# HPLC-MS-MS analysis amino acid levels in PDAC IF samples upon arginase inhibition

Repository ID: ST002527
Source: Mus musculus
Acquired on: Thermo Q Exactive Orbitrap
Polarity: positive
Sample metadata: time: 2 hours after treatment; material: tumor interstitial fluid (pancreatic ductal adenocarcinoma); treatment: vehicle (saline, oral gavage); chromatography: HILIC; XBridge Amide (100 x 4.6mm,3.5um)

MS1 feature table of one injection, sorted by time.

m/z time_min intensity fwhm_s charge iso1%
281.008 7.07 7.2e4 6 - -
170.060 7.07 6.6e4 9 - -
338.967 7.07 6.5e4 7 - -
190.107 7.07 6.2e4 10 - -
287.087 7.07 5.5e4 6 - -
284.170 7.07 5.5e4 6 - -
174.113 7.07 5.3e4 19 - -
286.248 7.07 5.2e4 6 - -
185.164 7.09 5.3e5 13 1 9
111.081 7.09 4.1e5 7 - -
217.139 7.09 3.8e5 9 - -
118.065 7.09 3.3e5 9 - -
178.117 7.09 3.2e5 9 - -
235.128 7.09 3.1e5 10 - -
170.128 7.09 2.8e5 29 - -
144.081 7.09 2.2e5 9 - -
174.107 7.09 2.0e5 7 - -
199.116 7.09 2.0e5 7 - -
152.107 7.09 2.0e5 11 - -
140.079 7.09 2.0e5 7 - -
167.083 7.09 2.0e5 7 - -
265.034 7.09 1.9e5 9 - -
274.081 7.09 1.9e5 9 - -
243.053 7.09 1.9e5 10 - -
262.201 7.09 1.9e5 26 - -
207.112 7.09 1.8e5 9 - -
149.059 7.09 1.7e5 7 - -
131.049 7.09 1.6e5 7 - -
132.081 7.09 1.6e5 13 - -
249.061 7.09 1.5e5 9 - -
190.086 7.09 1.5e5 9 - -
103.054 7.09 1.4e5 10 - -
346.331 7.09 1.4e5 24 - -
289.186 7.09 1.3e5 7 - -
264.054 7.09 1.2e5 9 - -
402.211 7.09 1.2e5 7 - -
114.072 7.09 1.0e5 9 - -
326.145 7.09 1.0e5 9 - -
241.997 7.09 7.4e4 10 - -
274.164 7.09 7.3e4 6 - -
299.130 7.09 6.9e4 6 - -
60.057 7.09 6.6e4 34 - -
219.122 7.09 6.3e4 41 - -
302.009 7.09 6.1e4 9 - -
294.009 7.09 5.8e4 9 - -
141.005 7.09 5.4e4 10 - -
151.061 7.09 5.4e4 10 - -
324.158 7.09 5.4e4 14 - -
200.042 7.09 4.6e4 14 - -
138.055 7.09 4.6e4 41 - -
169.084 7.12 4.2e5 9 - -
229.154 7.12 3.9e5 11 1 13
236.051 7.12 2.7e5 9 - -
190.996 7.12 2.6e5 9 - -
132.813 7.12 2.4e5 4 - -
220.077 7.12 2.3e5 9 - -
158.090 7.12 2.0e5 7 - -
226.024 7.12 1.8e5 9 - -
139.888 7.12 1.6e5 6 - -
177.120 7.12 1.2e5 9 - -
252.025 7.12 1.1e5 9 - -
267.154 7.12 8.5e4 7 - -
395.194 7.12 5.1e4 17 - -
309.983 7.12 5.0e4 7 - -
213.123 7.12 4.7e4 41 - -
387.178 7.12 3.5e4 10 - -
209.102 7.14 5.3e5 8 1 12
247.057 7.14 4.6e5 8 - -
130.065 7.14 4.4e5 10 - -
226.128 7.14 3.6e5 8 - -
131.398 7.14 2.4e5 6 - -
132.811 7.14 2.0e5 16 - -
210.050 7.14 1.8e5 9 - -
278.170 7.14 1.4e5 8 - -
139.885 7.14 1.3e5 20 - -
194.128 7.14 1.3e5 16 - -
255.119 7.14 1.2e5 10 - -
121.974 7.14 9.8e4 44 - -
454.743 7.14 7.7e4 8 - -
296.063 7.14 7.2e4 7 - -
252.015 7.14 7.1e4 14 - -
170.854 7.14 7.1e4 41 - -
170.117 7.14 5.4e4 27 - -
422.194 7.14 5.1e4 20 - -
186.828 7.14 4.8e4 21 - -
143.118 7.14 3.5e4 16 - -
153.066 7.14 3.4e4 33 - -
242.099 7.16 5.7e5 8 - -
180.145 7.16 4.4e5 10 - -
258.073 7.16 3.1e5 8 - -
209.092 7.16 2.9e5 10 - -
305.162 7.16 2.4e5 8 - -
175.001 7.16 2.2e5 30 - -
170.081 7.16 1.4e5 8 - -
271.096 7.16 1.4e5 10 - -
432.730 7.16 9.2e4 10 - -
287.125 7.16 7.6e4 8 - -
118.117 7.16 6.8e4 36 - -
267.989 7.16 6.4e4 13 - -
192.003 7.16 6.3e4 6 - -
